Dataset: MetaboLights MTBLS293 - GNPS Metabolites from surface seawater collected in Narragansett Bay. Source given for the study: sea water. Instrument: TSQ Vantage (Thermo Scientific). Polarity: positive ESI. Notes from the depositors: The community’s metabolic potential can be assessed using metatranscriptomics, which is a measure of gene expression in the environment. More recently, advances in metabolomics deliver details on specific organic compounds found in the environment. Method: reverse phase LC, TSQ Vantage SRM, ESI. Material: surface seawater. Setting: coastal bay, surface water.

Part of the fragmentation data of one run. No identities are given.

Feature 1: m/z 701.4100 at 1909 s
strong [> 25 %]: 655.4505 475.4626 683.4387 405.2701 575.5704 657.4795 632.9529
weak [≤ 25 %]: 436.4339 331.1700 488.4908 497.2559 365.1182 601.5399 672.0797 673.7085 304.9045 663.0743 570.6158 315.3364 529.5336 534.6174 388.7756 591.1940 448.2859 682.5306 565.9508 392.0833 665.4167

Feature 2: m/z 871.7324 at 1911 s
strong [> 25 %]: 615.4413
weak [≤ 25 %]: 321.3143 616.6174 381.2413 736.5422 614.7466 746.3228 804.5675 614.1237 814.3393 600.5090 828.2780 803.9561 696.6939 764.4127 616.0000 720.3019 654.3816

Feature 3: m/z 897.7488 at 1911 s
strong [> 25 %]: 642.6534 641.4952 616.5710 615.4453 322.2590 321.2338
weak [≤ 25 %]: 614.5988 613.5555 881.2637 319.2110 643.5580 320.3562 550.8790 783.6511 617.6686 362.3171 578.5885 412.1802 591.5897 323.2792 762.5067 737.5586 831.3444 716.7018 640.3266 754.6879 826.6737 626.8256

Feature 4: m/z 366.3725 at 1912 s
strong [> 25 %]: 284.3232
weak [≤ 25 %]: 285.3130 283.7775

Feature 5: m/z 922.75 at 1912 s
strong [> 25 %]: 639.4647
weak [≤ 25 %]: 862.4467 319.3050 786.3250 854.3300 785.3441 625.7418 641.7194 718.8179 637.7197 650.3763 802.5624 750.5691 718.2985 904.3695 861.7465 768.3470 640.4096 840.7196 853.6588 654.5189 582.5988 801.2008 623.8133

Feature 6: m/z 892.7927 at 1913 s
strong [> 25 %]: 833.2782 825.3430 756.4066 857.8304 808.6624
weak [≤ 25 %]: 703.3425 601.6472 773.4265 619.5392 575.6369 875.4020 593.4208 858.8152 602.7616 565.2444 833.8918 559.1479 581.2554 597.6113 824.5920 847.3618 863.1545 519.2365 339.1935 620.6134 876.4528 828.3853 627.6081

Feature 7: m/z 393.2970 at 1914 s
strong [> 25 %]: 393.2960 281.0643
weak [≤ 25 %]: 322.0727 305.1496 256.9412 276.8613 333.1516 323.2715 197.0486 325.2572 309.9877 365.1387 349.0899 266.7138 375.0251 312.0722 369.6991 288.8012 317.3682 350.8038 246.1564 252.1501 175.1700 358.4138 168.0670 231.1617 134.1594

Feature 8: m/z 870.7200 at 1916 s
strong [> 25 %]: 870.7196 613.4785
weak [≤ 25 %]: 319.2509 841.6710 614.6511 812.6013 722.2375 573.4005 823.3398 734.1312 747.4957 650.4883 734.6331 793.1389 801.8091 462.9852 598.5707 291.3276 802.8652 810.6155 711.7869

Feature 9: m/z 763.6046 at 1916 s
strong [> 25 %]: 393.3817 694.7223 506.5278 505.4131 704.5322 604.4888 732.4095 703.5214 626.8106 601.9797 575.3046 701.1443 733.7605 321.3260 565.3915
weak [≤ 25 %]: 647.3723 702.8294 479.4315 631.8184 323.8020 657.3593 499.4738 599.1164 637.1245 709.6528 435.0362 338.0349 678.2827

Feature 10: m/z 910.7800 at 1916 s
strong [> 25 %]: 613.4611 653.4654 627.4362
weak [≤ 25 %]: 625.4471 614.5901 654.5656 640.5999 343.2001 628.4819 639.3065 892.3855 651.2278 319.3016 555.1052 676.5664 774.4520 594.6569 431.2702 826.5379 799.7780 304.6721 846.7477

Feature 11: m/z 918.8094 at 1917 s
strong [> 25 %]: 661.6608 850.5082 800.3663 900.7267 858.4084 617.4026 758.1446 781.1568 875.3784 602.4934 833.9906
weak [≤ 25 %]: 874.3628 876.1577 782.3619 577.6137 836.6071 493.4406 436.1667

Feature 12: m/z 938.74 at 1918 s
strong [> 25 %]: 641.5444 639.5289 655.4193 653.4952
weak [≤ 25 %]: 640.4648 878.1954 698.4713 902.6915 880.2591 643.9487 810.5327 669.2797 618.7676 892.4111 801.5728 758.3677 613.4519 638.6184 818.8323 877.4902 646.5698 578.6935 836.4564 601.4603 598.7948 347.2119
